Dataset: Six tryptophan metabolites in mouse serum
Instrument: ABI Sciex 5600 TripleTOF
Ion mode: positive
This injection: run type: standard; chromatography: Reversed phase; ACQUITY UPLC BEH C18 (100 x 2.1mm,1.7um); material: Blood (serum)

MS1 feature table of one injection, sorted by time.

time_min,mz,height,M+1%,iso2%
15.07,815.5590,1.6e3,-,-
15.11,869.7655,7.2e3,-,-
15.11,867.6431,3.4e3,-,-
15.11,868.6986,2.1e3,-,-
15.11,479.3332,2.0e3,-,-
15.11,423.2605,1.9e3,-,-
15.11,808.0141,1.7e3,-,-
15.11,319.1619,1.7e3,-,-
15.15,860.6118,3.7e3,-,-
15.15,805.5623,2.5e3,-,-
15.15,815.6230,1.5e3,-,-
15.15,842.9718,1.4e3,-,-
15.20,768.5512,4.9e3,-,-
15.20,770.5626,2.6e3,-,-
15.20,862.6295,2.3e3,-,-
15.20,770.6105,2.3e3,-,-
15.20,787.7038,2.2e3,-,-
15.20,874.5839,1.7e3,-,-
15.20,802.5959,1.5e3,-,-
15.20,920.2066,1.3e3,-,-
15.24,784.5831,1.9e5,52,-
15.24,794.5920,6.6e3,-,-
15.24,814.0517,3.3e3,74,-
15.24,785.6688,2.4e3,-,-
15.24,896.0487,2.3e3,-,-
15.24,797.6512,1.7e3,-,-
15.24,817.5770,1.5e3,-,-
15.24,745.5613,1.4e3,-,-
15.28,786.5986,9.7e5,-,-
15.28,828.5863,1.9e3,-,-
15.28,361.1644,1.4e3,-,-
15.33,421.7648,3.6e3,-,-
15.33,792.5806,3.3e3,-,-
15.33,795.6131,2.3e3,-,-
15.33,816.0616,1.9e3,-,-
15.33,848.5479,1.8e3,-,-
15.33,806.0144,1.7e3,-,-
15.33,774.5362,1.7e3,-,-
15.33,718.5696,1.4e3,-,-
15.37,806.5650,1.3e4,-,-
15.37,746.6033,3.6e3,-,-
15.37,858.5936,3.4e3,-,-
15.37,796.6123,2.3e3,-,-
15.37,745.5801,2.0e3,-,-
15.37,839.0594,1.8e3,-,-
15.37,850.5899,1.8e3,-,-
15.37,423.7622,1.7e3,-,-
15.37,854.6254,1.6e3,-,-
15.41,790.6108,5.1e3,-,-
15.41,820.5889,4.9e3,-,-
15.41,856.5799,4.1e3,-,-
15.41,747.5734,3.3e3,-,-
15.41,724.5245,2.7e3,34,-
15.41,124.9636,1.8e3,-,-
15.41,827.5888,1.6e3,-,-
15.41,860.4906,1.4e3,-,-
15.45,748.5827,4.3e3,-,-
15.45,825.5507,4.2e3,-,-
15.45,785.0902,3.2e3,-,-
15.45,504.3438,3.2e3,-,-
15.45,577.5164,2.1e3,-,-
15.45,725.5380,1.6e3,-,-
15.50,792.5895,3.1e3,-,-
15.50,800.5513,2.5e3,92,-
15.50,800.0375,2.3e3,-,-
15.50,826.0520,1.9e3,-,-
15.50,434.2659,1.7e3,-,-
15.50,824.5747,1.7e3,-,-
15.50,756.5607,1.5e3,-,-
15.54,812.5427,2.5e3,-,-
15.54,791.6142,2.5e3,-,-
15.54,744.5856,2.1e3,-,-
15.54,859.5954,1.9e3,-,-
15.54,758.1604,1.7e3,-,-
15.54,783.6292,1.6e3,-,-
15.54,789.6654,1.4e3,-,-
15.54,420.2580,1.4e3,-,-
15.58,786.6723,4.8e3,-,-
15.58,826.5972,3.1e3,-,-
15.63,748.5253,6.5e3,-,-
15.63,794.5929,4.2e3,-,-
15.63,804.5624,1.9e3,-,-
15.63,796.0809,1.8e3,-,-
15.63,809.6772,1.8e3,-,-
15.63,397.1823,1.4e3,-,-
15.67,787.7102,6.9e3,-,-
15.67,750.5400,5.2e3,-,-
15.67,720.5837,2.9e3,-,-
15.67,820.0689,2.3e3,-,-
15.67,816.5641,2.3e3,-,-
15.67,423.2640,1.7e3,-,-
15.67,434.7643,1.6e3,-,-
15.67,839.5602,1.5e3,-,-
15.71,824.5526,3.1e3,-,-
15.71,422.2627,2.8e3,-,-
15.71,385.2915,2.3e3,-,-
15.71,777.5627,2.0e3,-,-
15.71,849.5484,1.9e3,-,-
15.71,874.5756,1.9e3,-,-
15.71,799.5352,1.9e3,-,-
15.71,433.2559,1.7e3,-,-
15.71,757.5533,1.6e3,-,-
15.71,805.5818,1.5e3,-,-
15.76,830.5636,7.1e3,-,-
15.76,800.5771,3.2e3,-,-
15.76,420.7578,2.6e3,-,-
15.76,857.5830,2.6e3,-,-
15.76,429.3173,2.6e3,-,-
15.76,717.5208,2.6e3,47,-
15.76,896.0455,2.4e3,-,-
15.76,792.5558,2.0e3,-,-
15.76,808.0148,2.0e3,-,-
15.76,479.3297,1.4e3,-,-
15.76,764.5920,1.3e3,-,-
15.80,809.5855,7.0e4,-,-
15.80,820.6170,4.5e3,-,-
15.80,814.0481,3.4e3,111,-
15.80,808.0655,2.3e3,-,-
15.80,811.5316,1.8e3,-,-
15.84,787.6020,9.3e5,-,-
15.84,746.6000,7.1e3,-,-
15.84,421.7619,4.1e3,-,-
15.84,749.5279,3.4e3,-,-
15.84,756.1517,1.9e3,-,-
15.84,852.6015,1.9e3,-,-
15.84,802.5468,1.8e3,76,-
15.84,861.6093,1.4e3,-,-
15.89,785.6542,3.4e3,-,-
15.89,815.5614,2.9e3,-,-
15.89,809.0185,2.3e3,-,-
15.89,840.5664,2.1e3,-,-
15.89,876.5723,1.8e3,-,-
15.89,756.5634,1.6e3,-,-
15.89,797.0918,1.6e3,-,-
15.89,791.5562,1.3e3,-,-
15.93,850.5807,3.1e3,-,-
15.93,842.4073,1.9e3,-,-
15.93,810.6992,1.6e3,-,-
15.93,786.4860,1.5e3,-,-
15.97,827.5604,2.9e3,-,-
15.97,813.6737,2.5e3,-,-
15.97,758.1669,1.9e3,-,-
15.97,817.8269,1.8e3,-,-
15.97,828.5498,1.6e3,-,-
15.97,848.6197,1.5e3,-,-
15.97,749.5806,1.4e3,-,-
16.02,802.5955,2.1e3,-,-
16.02,827.5997,1.8e3,-,-
16.02,907.5715,1.6e3,-,-
16.02,339.1651,1.5e3,-,-
16.02,830.0710,1.3e3,-,-
16.06,716.5193,3.9e3,-,-
16.06,797.5837,3.7e3,49,-
16.06,797.0782,2.3e3,-,-
16.06,795.6017,2.1e3,-,-
16.06,893.9276,1.6e3,-,-
16.06,797.6464,1.4e3,-,-
16.10,892.8802,2.3e3,-,-
16.10,751.5451,2.3e3,-,-
16.10,434.2584,1.8e3,-,-
16.10,843.4550,1.4e3,-,-
16.10,868.6984,1.4e3,-,-
16.15,421.2563,1.9e3,-,-
16.15,796.6214,1.8e3,-,-
16.15,778.5528,1.6e3,-,-
16.15,783.0995,1.4e3,-,-
16.15,818.0771,1.3e3,-,-
16.19,785.1008,3.2e3,-,-
16.19,720.5851,2.8e3,49,-
16.19,748.5898,1.7e3,-,-
16.23,808.5824,1.3e5,-,-
16.23,826.5512,2.9e3,108,-
16.23,816.0593,2.9e3,33,-
16.23,743.5727,2.6e3,-,-
16.23,361.1661,2.0e3,-,-
16.23,862.6262,1.5e3,-,-
16.23,842.9781,1.4e3,-,-
16.27,797.5901,3.7e3,-,-
16.27,826.5629,3.6e3,89,-
16.27,799.6014,3.3e3,-,-
16.27,769.5528,2.7e3,-,-
16.27,791.6025,2.1e3,-,-
16.27,804.5540,2.0e3,-,-
16.27,432.7609,2.0e3,-,-
16.27,859.5899,1.8e3,-,-
16.27,824.5583,1.4e3,-,-
16.27,790.5585,1.4e3,-,-
16.32,821.6111,3.5e3,-,-
16.32,821.0744,2.9e3,-,-
16.32,810.0896,2.6e3,-,-
16.32,809.0861,2.5e3,-,-
16.36,820.6204,4.7e3,-,-
16.36,732.5551,1.4e3,-,-
16.36,787.5449,1.4e3,-,-
16.40,801.5469,2.9e3,-,-
16.40,876.5852,2.4e3,-,-
16.40,804.5750,1.9e3,-,-
16.40,803.6054,1.8e3,-,-
16.40,838.5530,1.7e3,-,-
16.40,791.6157,1.6e3,-,-
